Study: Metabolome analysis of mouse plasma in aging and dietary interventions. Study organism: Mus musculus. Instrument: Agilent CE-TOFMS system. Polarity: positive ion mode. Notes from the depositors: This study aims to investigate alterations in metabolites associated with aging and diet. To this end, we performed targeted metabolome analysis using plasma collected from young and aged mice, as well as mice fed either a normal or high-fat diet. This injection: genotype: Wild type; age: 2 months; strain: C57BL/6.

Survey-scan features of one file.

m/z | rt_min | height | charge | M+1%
153.032 | 12.36 | 7.1e3 | - | -
164.985 | 12.36 | 2.4e3 | - | -
97.172 | 12.37 | 4.7e3 | - | -
67.427 | 12.38 | 2.2e3 | - | -
135.029 | 12.40 | 3.4e3 | - | -
67.361 | 12.40 | 2.4e3 | - | -
66.371 | 12.41 | 5.9e3 | - | -
107.073 | 12.41 | 3.8e3 | - | -
165.063 | 12.43 | 6.3e3 | - | -
385.292 | 12.43 | 2.6e3 | - | -
67.314 | 12.43 | 2.4e3 | - | -
116.108 | 12.44 | 4.8e3 | - | -
137.032 | 12.44 | 2.4e3 | - | -
65.855 | 12.45 | 1.1e4 | - | -
66.390 | 12.45 | 5.8e3 | - | -
164.985 | 12.45 | 2.8e3 | - | -
118.119 | 12.46 | 2.5e3 | - | -
129.029 | 12.48 | 1.2e4 | - | -
369.302 | 12.49 | 4.5e3 | - | -
67.257 | 12.51 | 2.8e3 | - | -
165.063 | 12.54 | 6.8e3 | - | -
153.036 | 12.55 | 6.9e3 | - | -
66.780 | 12.55 | 3.8e3 | - | -
251.073 | 12.56 | 2.7e3 | - | -
146.119 | 12.56 | 2.5e3 | - | -
162.991 | 12.57 | 4.0e3 | - | -
64.020 | 12.57 | 2.4e3 | - | -
66.254 | 12.61 | 7.4e3 | - | -
97.172 | 12.63 | 3.5e3 | - | -
93.054 | 12.65 | 4.4e3 | - | -
66.841 | 12.65 | 3.9e3 | - | -
153.031 | 12.66 | 6.9e3 | - | -
116.986 | 12.66 | 5.3e3 | - | -
66.870 | 12.66 | 3.7e3 | - | -
64.017 | 12.66 | 2.7e3 | - | -
165.059 | 12.67 | 6.9e3 | 1 | 21
68.019 | 12.68 | 4.0e3 | - | -
135.029 | 12.68 | 3.4e3 | - | -
68.080 | 12.68 | 2.5e3 | - | -
369.296 | 12.69 | 4.2e3 | - | -
